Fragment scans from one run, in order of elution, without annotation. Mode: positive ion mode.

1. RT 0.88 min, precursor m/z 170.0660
strong (>30%): 112.006 111.009 110.009
medium (5-30%): 130.016 129.020 128.019 82.014 68.982
weak (<5%): 142.035 128.951 100.024 96.961 86.993 84.011 83.014 72.937 69.983 66.019

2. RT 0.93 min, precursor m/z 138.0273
strong (>30%): 84.960 56.965
medium (5-30%): 111.044 97.991 97.001 83.049 82.014 81.070 70.980
weak (<5%): 115.011 113.963 95.085 95.049 93.070 93.033 72.937 65.039 65.011

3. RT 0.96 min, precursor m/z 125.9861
strong (>30%): 84.960 84.011
medium (5-30%): 88.990 82.013 70.980
weak (<5%): 84.094

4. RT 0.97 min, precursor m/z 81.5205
strong (>30%): 71.029 62.024
medium (5-30%): 78.037 67.022 58.998 53.019
weak (<5%): 69.032

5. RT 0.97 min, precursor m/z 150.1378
strong (>30%): 110.009 82.014
medium (5-30%): 128.019 114.987 86.993 68.982 66.019
weak (<5%): 132.998 100.024

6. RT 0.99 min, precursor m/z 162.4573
strong (>30%): 84.959
medium (5-30%): 145.034 127.024 125.986 88.892
weak (<5%): 153.899 117.040 99.029 94.875 93.108 88.088 88.082 85.963 81.999 81.995 79.877 75.879 73.990

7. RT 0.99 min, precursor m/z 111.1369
strong (>30%): 79.018 70.013 61.007 56.965
medium (5-30%): 82.014
weak (<5%): 77.020 70.980 59.079

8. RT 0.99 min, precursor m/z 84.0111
strong (>30%): 84.011 72.028 63.023
medium (5-30%): 82.014 71.029 60.995 54.018
weak (<5%): 79.035 70.030 68.020 62.024 59.999 55.024

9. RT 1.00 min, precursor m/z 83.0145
strong (>30%): 83.014 71.029 62.024
medium (5-30%): 78.037 72.028 69.032 67.022 63.023 60.996 58.998 54.017 53.019
weak (<5%): 80.035 79.036 70.030 59.999

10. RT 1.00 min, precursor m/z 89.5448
strong (>30%): 56.965
medium (5-30%): 82.014 70.980 70.012 61.007
weak (<5%): 84.012 83.015 79.018 78.037 71.029 65.015 62.024 61.029 60.958 50.015

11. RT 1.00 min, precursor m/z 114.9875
strong (>30%): 82.014 71.029 62.024
medium (5-30%): 100.024 84.011 83.014 78.037 72.028 63.023 56.965
weak (<5%): 91.014 83.038 80.034 79.036 74.032 69.032 58.998 53.019

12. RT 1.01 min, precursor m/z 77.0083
strong (>30%): 58.998 56.965
medium (5-30%): 73.013 70.998 70.980 59.999 59.521 50.516
weak (<5%): 77.008 66.528 59.890 58.505 58.127 57.385 56.553 56.551 56.139 50.518

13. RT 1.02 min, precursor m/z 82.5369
strong (>30%): 71.029 62.024
medium (5-30%): 78.037 72.028 67.022 58.998 53.019
weak (<5%): 80.034 75.970 69.032 63.026 63.023 60.995 59.999 54.018

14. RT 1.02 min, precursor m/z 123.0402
strong (>30%): 86.993 82.014 68.982
medium (5-30%): 100.024 83.014 70.012 69.983 67.884 61.007
weak (<5%): 87.993 79.896 79.891 67.880 56.965

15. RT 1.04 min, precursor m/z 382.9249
strong (>30%): 272.902 218.984 216.950 202.970 201.974 200.973 198.939
medium (5-30%): 354.932 240.953 232.924 220.981 219.985 214.916 203.972 199.941 184.960 182.963 172.978

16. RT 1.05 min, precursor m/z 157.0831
strong (>30%): 157.083 110.009 82.014
medium (5-30%): 128.019 112.006 111.968 111.009 95.973 84.011 83.014 70.980 68.982 56.965
weak (<5%): 130.016 129.020 97.001 86.993 69.983

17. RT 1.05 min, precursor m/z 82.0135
strong (>30%): 82.014 71.029 62.024
medium (5-30%): 78.037 58.998 53.019
weak (<5%): 80.034 69.032 67.022

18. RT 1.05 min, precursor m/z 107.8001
strong (>30%): 88.990 85.013 70.980
medium (5-30%): 103.024 83.034 82.014 79.018 74.029 70.013 61.007 56.965
weak (<5%): 103.006 90.042 78.999 72.937 67.003 65.024 58.998

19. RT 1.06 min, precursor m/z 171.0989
strong (>30%): 112.006 111.010
medium (5-30%): 171.099 131.019 130.017 129.021 110.009 84.960 84.011 83.014
weak (<5%): 144.032 128.019 113.009 102.022 88.953 82.014 70.980 68.016

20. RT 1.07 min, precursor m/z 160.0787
strong (>30%): 113.964
medium (5-30%): 141.958 127.979 120.109 118.032 115.157 98.919 97.969 97.031 72.937 56.942
weak (<5%): 106.125 104.031 103.009 99.881 96.111 92.052 75.026

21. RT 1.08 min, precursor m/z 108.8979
strong (>30%): 85.013 83.034 82.014 74.029 72.937 68.982
medium (5-30%): 103.023 87.042 87.011 87.004 82.997 81.033 79.018 77.998 70.012 61.007 56.965
weak (<5%): 75.027

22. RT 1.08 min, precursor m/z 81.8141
strong (>30%): 71.029 62.024
medium (5-30%): 79.894 79.888 78.037 69.879 67.022 62.984 61.085 58.998 53.019
weak (<5%): 80.034 75.890 73.995 69.883 69.032 63.966 61.088

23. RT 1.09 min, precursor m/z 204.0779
strong (>30%): 204.078 176.083 175.081 85.013
medium (5-30%): 187.081 177.078 163.940 158.072 157.071 145.929 131.055 131.019 130.041 129.039 103.024 90.977 86.014
weak (<5%): 87.011

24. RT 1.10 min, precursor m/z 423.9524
strong (>30%): 372.945 354.933 240.953
medium (5-30%): 387.333 380.024 368.283 366.056 355.933 344.071 342.296 258.962 241.954 238.738 233.850 227.055 200.974 199.939 198.238

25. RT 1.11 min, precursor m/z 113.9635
strong (>30%): 82.014 71.029 62.024
medium (5-30%): 100.024 83.014 78.037 72.937 69.032 53.019
weak (<5%): 113.963 83.038 80.034 79.889 79.054 69.880 69.070 61.085 58.998

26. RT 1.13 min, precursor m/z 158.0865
strong (>30%): 158.086 128.951 112.006 111.968 96.972 96.961 95.973
medium (5-30%): 130.017 117.959 117.935 112.966 111.009 90.977 84.011 82.014 70.980 56.965 55.935

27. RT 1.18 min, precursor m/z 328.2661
strong (>30%): 246.862 240.952 98.984 75.026
medium (5-30%): 286.218 268.947 264.873 258.963 241.954 236.877 218.867 208.883 190.872 117.073 93.036
weak (<5%): 287.960 286.957 269.951

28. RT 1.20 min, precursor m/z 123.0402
strong (>30%): 86.993 82.014 79.018 70.013 68.982 61.007
medium (5-30%): 105.003 101.008 100.024 95.049 87.993 83.014 69.983 56.965
weak (<5%): 123.044 86.025 81.069 79.054

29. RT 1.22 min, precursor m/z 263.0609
strong (>30%): 263.060
medium (5-30%): 235.066 221.032 217.054
weak (<5%): 253.076 249.080 236.068 217.004 203.058 199.044 185.029 181.033 143.018 141.977 129.857 121.027 75.025 57.070

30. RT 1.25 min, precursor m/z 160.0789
strong (>30%): 113.964
medium (5-30%): 141.958 127.979 118.032 97.969 92.052 75.026 72.937 56.942
weak (<5%): 136.042 133.065 131.974 114.965 114.091 90.948 81.033 74.953 74.042

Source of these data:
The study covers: Aspergillaceae sp., Meruliaceae sp.
Mass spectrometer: Q Exactive Plus
Material: unwetted wood shavings
Extract: 50/50 methanol/water
Title: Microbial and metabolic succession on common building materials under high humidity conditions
